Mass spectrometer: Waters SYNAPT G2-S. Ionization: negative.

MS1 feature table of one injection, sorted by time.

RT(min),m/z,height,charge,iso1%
9.97,134.894,2.1e3,-,-
9.97,383.153,1.4e3,-,-
9.97,299.260,8.5e2,-,-
9.97,695.326,7.9e2,1,55
9.97,483.273,7.8e2,-,-
9.97,860.582,7.2e2,-,-
9.97,311.169,5.2e2,-,-
9.97,251.130,5.0e2,-,-
9.98,117.928,8.7e2,-,-
9.98,385.164,8.3e2,-,-
9.98,861.599,3.4e2,1,56
10.00,499.367,8.7e2,-,-
10.00,529.067,6.0e2,-,-
10.02,379.180,3.4e3,1,27
10.02,349.237,1.8e3,-,-
10.02,721.342,1.3e3,-,-
10.02,409.170,9.7e2,-,-
10.02,772.531,8.7e2,-,-
10.02,491.360,4.0e2,-,-
10.02,114.934,3.7e2,-,-
10.03,657.344,8.6e2,1,43
10.03,309.102,7.8e2,-,-
10.03,435.209,4.1e2,-,-
10.05,116.928,4.7e3,-,-
10.05,201.859,3.8e2,-,-
10.05,149.994,2.9e2,-,-
10.07,216.854,1.7e3,-,-
10.07,200.859,1.4e3,-,-
10.07,773.536,4.4e2,-,-
10.07,402.155,3.2e2,-,-
10.13,341.143,9.6e2,-,-
10.13,217.854,4.2e2,-,-
10.15,353.143,1.1e3,-,-
10.15,434.240,4.2e2,-,-
10.15,256.846,3.9e2,-,-
10.17,407.189,1.3e3,1,39
10.17,136.892,7.7e2,-,-
10.17,244.976,4.9e2,-,-
10.18,222.841,4.4e2,-,-
10.18,354.145,4.4e2,-,-
10.20,527.270,8.0e2,1,33
10.20,238.836,6.1e2,-,-
10.20,433.189,4.8e2,-,-
10.23,327.127,7.2e2,-,-
10.23,201.859,4.6e2,-,-
10.23,397.205,3.0e2,-,-
10.25,194.907,5.6e2,-,-
10.25,437.222,3.9e2,-,-
10.30,862.599,2.7e3,-,-
10.30,908.514,1.1e3,1,65
10.30,864.607,5.9e2,-,-
10.30,199.851,5.6e2,-,-
10.30,802.574,4.0e2,-,-
10.31,776.562,2.1e3,-,-
10.33,669.459,7.0e2,-,-
10.33,395.190,6.3e2,-,-
10.33,826.554,5.0e2,1,37
10.33,218.987,3.6e2,-,-
10.33,385.196,3.5e2,-,-
10.33,853.574,3.2e2,-,-
10.35,904.571,1.5e3,1,43
10.35,433.237,1.2e3,-,-
10.35,778.569,3.0e2,-,-
10.37,863.601,1.4e3,-,-
10.37,936.509,8.1e2,-,-
10.38,839.589,5.4e2,1,34
10.38,988.533,5.0e2,-,-
10.38,433.191,3.5e2,-,-
10.40,331.192,5.3e3,1,19
10.40,920.545,9.7e2,1,52
10.40,685.374,4.5e2,1,42
10.40,930.587,2.9e2,-,-
10.42,777.566,1.0e3,-,-
10.42,937.512,5.0e2,1,46
10.43,839.595,4.7e2,1,38
10.46,128.928,4.9e2,-,-
10.46,484.275,3.4e2,-,-
10.48,921.551,5.2e2,1,63
10.48,350.124,4.6e2,-,-
10.48,453.395,4.4e2,-,-
10.48,218.996,3.1e2,-,-
10.50,365.073,8.2e2,1,29
10.50,405.066,5.1e2,-,-
10.50,1004.492,2.9e2,-,-
10.51,333.136,1.4e3,1,12
10.51,144.923,1.2e3,-,-
10.51,433.062,4.2e2,1,39
10.55,307.159,4.2e2,-,-
10.55,118.924,3.3e2,-,-
10.57,595.291,7.0e2,-,-
10.58,257.048,2.9e2,-,-
10.60,469.227,3.9e2,-,-
10.60,299.097,3.1e2,-,-
10.62,483.274,8.7e2,1,33
10.62,415.230,2.9e2,-,-
10.65,411.187,8.1e2,1,26
10.66,409.312,3.5e3,1,21
10.66,283.264,2.9e3,-,-
10.66,381.196,2.7e3,1,20
10.66,409.206,1.7e3,1,23
